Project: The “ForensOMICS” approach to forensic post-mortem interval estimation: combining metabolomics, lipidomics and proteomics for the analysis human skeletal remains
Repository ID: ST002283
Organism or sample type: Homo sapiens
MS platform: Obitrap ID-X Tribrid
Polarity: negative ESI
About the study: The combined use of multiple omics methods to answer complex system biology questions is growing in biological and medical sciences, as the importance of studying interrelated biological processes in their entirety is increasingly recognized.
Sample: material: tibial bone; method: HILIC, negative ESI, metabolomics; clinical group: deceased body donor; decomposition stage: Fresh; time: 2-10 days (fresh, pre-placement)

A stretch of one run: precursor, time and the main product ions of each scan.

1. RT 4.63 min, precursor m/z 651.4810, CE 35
tall (over 30%)	130.1371; 426.3610; 166.8960; 557.7529; 431.3092; 137.1008; 279.2421; 214.1791; 254.9695; 185.8345; 185.8029

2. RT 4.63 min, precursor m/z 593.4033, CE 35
tall (over 30%)	173.4084
medium (5 to 30%)	105.2328; 186.5513; 81.7565; 82.4812; 101.9426; 91.0931; 124.5194; 177.7231; 236.6756; 79.5990; 140.0688; 80.5588; 99.5313; 80.2093; 122.7372; 75.6820

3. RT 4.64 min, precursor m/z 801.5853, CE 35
tall (over 30%)	801.5855; 281.2468; 525.3768; 125.0962; 293.2100
medium (5 to 30%)	187.0965; 279.0866; 515.3033; 327.3553; 483.3660; 243.1226; 245.7869; 212.9385; 184.0756; 142.9690; 151.9291; 196.1490; 120.0833

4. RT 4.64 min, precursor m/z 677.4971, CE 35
tall (over 30%)	173.4063
medium (5 to 30%)	409.5779; 132.9084; 159.4691; 181.7954; 97.9855; 116.8182

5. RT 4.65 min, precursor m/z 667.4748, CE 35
tall (over 30%)	271.2348; 360.0603; 103.9989; 437.3161; 115.0043; 460.2149; 538.6517; 304.0370

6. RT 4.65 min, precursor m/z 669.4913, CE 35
tall (over 30%)	387.2577; 227.2466; 218.8895; 101.1009; 405.1008; 109.0547; 119.8620

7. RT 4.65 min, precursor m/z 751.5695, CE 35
tall (over 30%)	751.5682
medium (5 to 30%)	97.0651; 297.2408; 255.2306; 642.5970; 471.3300; 734.3336; 420.2788; 301.7723; 159.0648

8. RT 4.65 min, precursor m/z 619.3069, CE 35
tall (over 30%)	158.9745; 100.9330; 115.9199
medium (5 to 30%)	309.0126
short (up to 5%)	447.2462; 370.7263; 606.1506; 536.9053; 107.0107; 267.7628

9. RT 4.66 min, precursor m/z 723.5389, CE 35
tall (over 30%)	723.5435
medium (5 to 30%)	255.2320; 155.1506; 236.8851; 103.0286

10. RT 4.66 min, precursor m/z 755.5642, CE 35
tall (over 30%)	486.2219; 158.9743; 755.5674; 417.0907; 694.7497; 610.4033; 579.9943; 274.7053; 135.1290; 118.0393; 128.1005; 100.9329; 109.1286

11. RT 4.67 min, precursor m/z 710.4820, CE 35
tall (over 30%)	116.0455; 173.9171; 165.1587; 326.7375

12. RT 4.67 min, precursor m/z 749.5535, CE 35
tall (over 30%)	749.5535
medium (5 to 30%)	268.2341; 374.9193; 288.9079; 125.0966; 135.9280; 101.1218; 92.8933; 95.0918; 94.1024

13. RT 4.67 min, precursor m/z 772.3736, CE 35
tall (over 30%)	158.9743; 100.9328; 726.4814; 462.2828; 594.3815; 115.9200
medium (5 to 30%)	415.4239; 229.1628; 279.2314

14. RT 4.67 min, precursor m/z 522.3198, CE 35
tall (over 30%)	173.4058
medium (5 to 30%)	105.3477; 104.5407; 201.4219; 84.5043; 218.6592; 105.3438; 143.7075; 101.7879; 87.3234; 358.8737; 86.7084; 240.1126; 75.3114; 94.2626

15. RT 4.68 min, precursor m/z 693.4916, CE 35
tall (over 30%)	647.5278; 243.0002; 547.2025; 647.3340; 140.8293; 368.9045; 87.9690

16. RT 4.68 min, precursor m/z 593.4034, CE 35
tall (over 30%)	588.7693; 230.2223; 234.2024; 125.9370; 114.9191; 375.3724; 96.0643

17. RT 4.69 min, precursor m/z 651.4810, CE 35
tall (over 30%)	242.9418; 446.2069; 315.8129; 378.1117; 591.4489; 265.2306; 115.0215; 174.9550; 437.5121; 318.1380; 370.6995; 180.2081; 154.9136; 182.1432; 185.1924

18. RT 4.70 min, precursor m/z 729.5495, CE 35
tall (over 30%)	640.0135; 621.0259; 446.9926; 469.7405; 112.0037

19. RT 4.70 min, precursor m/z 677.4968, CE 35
tall (over 30%)	355.2671; 374.8969; 410.8978; 344.0193; 387.9453; 348.1718; 173.8089; 349.3263

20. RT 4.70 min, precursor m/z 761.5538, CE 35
tall (over 30%)	761.5537
medium (5 to 30%)	197.1169; 227.2006; 281.2467; 650.3635; 505.6742; 626.3414; 585.5621; 551.3562; 229.1981; 190.2021; 267.8000; 148.0657; 179.1063
short (up to 5%)	93.9056

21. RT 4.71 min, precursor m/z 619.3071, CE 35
tall (over 30%)	100.9330; 158.9745; 115.9200
medium (5 to 30%)	457.5314; 587.2001; 87.0728

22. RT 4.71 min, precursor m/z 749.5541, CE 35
tall (over 30%)	255.2308; 471.3300; 307.9541; 385.4005; 97.0652; 545.5018; 257.2115; 255.3089; 252.7607; 144.8440
medium (5 to 30%)	91.0292; 103.8623

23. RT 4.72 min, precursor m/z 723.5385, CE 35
tall (over 30%)	723.5439; 116.0968; 711.2672; 657.8619; 649.4790; 393.3877; 194.7831; 253.1368; 364.8225; 607.5217

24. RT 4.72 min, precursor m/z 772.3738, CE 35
tall (over 30%)	158.9743; 594.3812; 100.9329; 462.2842; 115.9199; 726.4749
medium (5 to 30%)	738.9190; 281.2460; 306.9891; 390.6710; 377.2381; 282.1781; 602.7194; 204.8203; 179.0693; 212.0907; 144.0315; 142.9122; 95.8910

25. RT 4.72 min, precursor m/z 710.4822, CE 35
tall (over 30%)	147.3129; 173.4017; 173.4110; 147.3037; 147.3227; 147.2854
medium (5 to 30%)	147.2942; 344.2849; 147.3500; 496.0701; 147.3314; 207.5256; 149.7921; 147.3410; 82.3324

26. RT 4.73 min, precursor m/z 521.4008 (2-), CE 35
tall (over 30%)	521.4009; 173.4023
medium (5 to 30%)	112.9848; 248.8984; 173.4115; 248.9590; 384.8740; 316.8863; 338.8766; 316.9462; 1019.5486; 632.1592
short (up to 5%)	391.1970; 563.6395; 266.5367; 219.6008; 171.0492; 184.0472; 158.4413; 175.0529; 178.5861; 136.5434

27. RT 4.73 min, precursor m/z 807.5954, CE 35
tall (over 30%)	158.9742; 100.9328; 255.2309; 761.4200; 253.2157; 761.6149; 511.3626; 115.9198; 400.1541; 483.8950; 461.9182; 111.0808; 161.1909
medium (5 to 30%)	93.8853

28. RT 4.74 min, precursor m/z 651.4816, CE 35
tall (over 30%)	174.9547; 598.0152; 331.7160; 542.9752; 267.9682; 637.6458; 236.1550; 152.0624

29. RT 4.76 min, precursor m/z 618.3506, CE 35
tall (over 30%)	306.6899; 425.9001; 276.8098; 152.1589; 79.9098; 152.1317

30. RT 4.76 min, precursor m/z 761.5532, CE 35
tall (over 30%)	761.5540
medium (5 to 30%)	197.1171; 701.5171; 525.3426; 179.1068; 227.2003; 255.2317; 253.2148; 737.4493; 367.0584; 217.9698; 274.6948; 358.4139; 403.0070; 171.9411; 123.0757
short (up to 5%)	121.9668; 121.0178; 113.9419; 111.1070; 87.9319

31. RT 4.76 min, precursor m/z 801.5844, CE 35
tall (over 30%)	801.5885; 293.2105; 125.0963; 281.2467
medium (5 to 30%)	187.0958; 682.4472; 380.0836; 262.8525; 428.5228; 147.1753; 116.1223

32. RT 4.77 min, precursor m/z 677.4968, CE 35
tall (over 30%)	494.7064; 530.5026; 253.8420; 85.9524; 337.9958; 146.9322; 103.0107

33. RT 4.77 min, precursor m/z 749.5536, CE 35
tall (over 30%)	749.5540
medium (5 to 30%)	167.1068; 199.1693; 231.0771; 334.3742; 164.8579; 110.9578

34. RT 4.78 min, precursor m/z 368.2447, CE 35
tall (over 30%)	324.0914; 224.0757; 296.0967
medium (5 to 30%)	199.0445; 268.0653; 183.0499; 105.1196; 156.9978; 251.9982; 76.9399; 105.1160; 192.0309; 174.8534; 75.8967; 161.9778; 219.2562

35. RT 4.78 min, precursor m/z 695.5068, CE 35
tall (over 30%)	510.4312; 127.1156; 272.8209; 445.6962; 126.0606; 592.5381; 142.8719; 104.0912

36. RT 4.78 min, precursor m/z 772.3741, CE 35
tall (over 30%)	462.2841; 100.9328; 158.9743; 726.4783; 594.3807; 115.9200; 391.6567; 400.7453
medium (5 to 30%)	502.3885; 234.1162; 531.0352; 395.2447; 245.0084; 380.9666; 411.7064; 248.1326; 189.8956; 159.2042; 192.8750; 124.0781; 95.9754; 119.0751

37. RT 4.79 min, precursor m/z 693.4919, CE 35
tall (over 30%)	647.3390; 629.5161; 124.8967; 686.9091; 570.6017; 384.4325; 117.0695

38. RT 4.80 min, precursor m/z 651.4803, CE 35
tall (over 30%)	174.9556; 123.0649; 114.0385; 529.3901; 328.0009; 83.0678

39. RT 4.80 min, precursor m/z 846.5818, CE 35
tall (over 30%)	787.5643; 801.5840; 779.6033; 125.0963; 816.9462; 293.2106; 173.9288; 284.2688; 243.8266; 392.1425; 144.9826; 154.9901
medium (5 to 30%)	98.0674; 96.9001

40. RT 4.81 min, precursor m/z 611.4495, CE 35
tall (over 30%)	99.0081
medium (5 to 30%)	430.2903; 319.2932; 105.1287; 414.2897

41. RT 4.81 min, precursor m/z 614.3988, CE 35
tall (over 30%)	173.8308; 192.8824; 260.3162; 175.8140

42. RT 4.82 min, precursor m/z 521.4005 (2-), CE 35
tall (over 30%)	521.4007; 173.4050
medium (5 to 30%)	248.9588; 248.8979; 112.9847; 316.8848; 316.9449; 384.8720
short (up to 5%)	759.1213; 585.6485; 308.5140; 267.5786; 656.4485; 207.8951; 474.8542; 287.0971; 217.3695; 113.8822; 132.7145; 112.9884; 116.6082; 104.9091

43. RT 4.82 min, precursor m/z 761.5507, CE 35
tall (over 30%)	761.5538; 701.5212
medium (5 to 30%)	168.0419; 255.2310; 197.1172; 449.3449; 741.9660; 578.9092; 210.9243; 469.8174; 198.9361; 303.2301; 505.3800; 252.0933; 280.2433; 283.2118; 174.1139
short (up to 5%)	94.8926

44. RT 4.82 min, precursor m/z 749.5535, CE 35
tall (over 30%)	749.5522
medium (5 to 30%)	281.2481; 306.1229; 707.0585; 532.3063; 167.1067; 445.2919; 139.8507; 139.0761; 106.8698; 125.8740; 84.0590; 89.9456

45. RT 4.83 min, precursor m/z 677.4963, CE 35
tall (over 30%)	355.8864; 206.8515; 368.8093; 99.9309; 254.1887; 133.0527; 295.9120; 292.9200

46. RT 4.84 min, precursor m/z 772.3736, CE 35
tall (over 30%)	100.9329; 158.9743; 594.3817; 462.2831; 726.4783; 115.9199
medium (5 to 30%)	310.3136; 456.9702; 217.2527; 145.9558; 110.0885; 90.9822; 92.8697

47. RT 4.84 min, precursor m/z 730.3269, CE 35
tall (over 30%)	462.2878; 552.3384; 684.4343; 158.9754; 594.3848
medium (5 to 30%)	100.9335; 115.9205; 214.1533; 308.2968; 334.8719; 115.9163; 181.9529; 122.9519

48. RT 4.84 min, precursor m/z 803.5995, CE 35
tall (over 30%)	803.5992; 281.2468; 125.0963
medium (5 to 30%)	525.3775; 187.0961; 539.3558; 397.3612; 582.3960; 341.1359; 470.7492; 276.7632; 580.4291; 242.8299; 329.7779; 390.2717; 182.2302
short (up to 5%)	93.9638; 104.0672; 97.9488; 97.0655; 94.9298

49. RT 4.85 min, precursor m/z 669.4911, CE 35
tall (over 30%)	657.3560; 488.7661; 297.0072; 103.0073; 189.1398; 80.0438

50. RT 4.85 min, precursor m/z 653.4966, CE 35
tall (over 30%)	129.1080; 508.9508; 277.7323; 242.9275; 109.8663; 158.0294; 340.0029

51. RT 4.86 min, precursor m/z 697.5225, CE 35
tall (over 30%)	478.5487; 139.9087; 321.6544; 224.0268; 527.0046; 262.1049; 197.1847; 256.9488

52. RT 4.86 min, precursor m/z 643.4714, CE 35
tall (over 30%)	507.3180; 597.3686; 351.8602; 79.1043; 103.0468; 98.0446

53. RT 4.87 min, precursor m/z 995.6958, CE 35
tall (over 30%)	261.7878; 425.8621; 422.3229; 414.3658; 110.0870

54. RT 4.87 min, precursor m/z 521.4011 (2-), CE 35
tall (over 30%)	521.4009; 173.4073
medium (5 to 30%)	112.9848; 248.9586; 248.8985; 384.8701; 316.9454
short (up to 5%)	266.3040; 896.9322; 452.8610; 303.0979; 644.6785; 456.6616; 314.1179; 212.3094; 476.6265; 258.6682; 171.7361; 179.8711; 134.3482; 157.6296; 153.4914

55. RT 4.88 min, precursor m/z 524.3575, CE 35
tall (over 30%)	179.9397; 436.1878; 294.9924; 426.9010; 88.0496; 122.8440; 240.1765; 415.9832; 98.9465

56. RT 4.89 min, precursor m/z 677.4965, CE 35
tall (over 30%)	316.8337; 647.3915; 137.8265; 308.8609; 369.8119; 650.6728

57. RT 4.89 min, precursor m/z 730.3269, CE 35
tall (over 30%)	462.2880; 684.4354; 552.3369; 158.9756; 594.3848; 100.9336
medium (5 to 30%)	115.9206; 608.7289; 627.9890; 489.3284; 426.2319

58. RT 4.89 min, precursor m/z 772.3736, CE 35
tall (over 30%)	158.9743; 100.9328; 594.3809; 462.2842; 726.4761; 115.9200
medium (5 to 30%)	738.4081; 180.0052; 440.5361; 427.9483; 234.2478; 470.7819; 196.2147; 219.0536; 196.2037; 160.0034; 155.1164; 111.9249; 99.8578

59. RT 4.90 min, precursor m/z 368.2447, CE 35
tall (over 30%)	324.0913; 296.0965; 224.0757; 199.0443
medium (5 to 30%)	268.0657; 183.0496; 181.0338; 112.8485; 264.0341; 303.3120; 251.9984; 161.1308; 155.0723; 363.6589; 128.9416; 268.2998; 125.0067; 78.0335; 85.9000; 98.9485; 281.9698; 92.0802

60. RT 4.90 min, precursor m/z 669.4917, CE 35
tall (over 30%)	105.1414; 289.8326; 222.7606; 268.7647; 449.3130; 290.3430; 332.0597; 87.9326; 357.2035; 156.9429; 147.8779

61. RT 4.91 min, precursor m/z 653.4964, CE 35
tall (over 30%)	173.4099; 173.4004
medium (5 to 30%)	411.4377; 422.6821; 182.1102; 96.7683; 98.3844

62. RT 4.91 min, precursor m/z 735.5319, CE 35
tall (over 30%)	675.5052; 168.0419
medium (5 to 30%)	735.5368; 415.9924; 369.4572; 234.9011; 196.0329; 114.0387; 98.0013; 87.9605; 108.1447

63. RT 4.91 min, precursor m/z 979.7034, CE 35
tall (over 30%)	255.2310; 417.0153; 470.4413; 186.1324; 171.0853; 152.9780; 113.9618; 141.1807; 125.9399; 125.0958
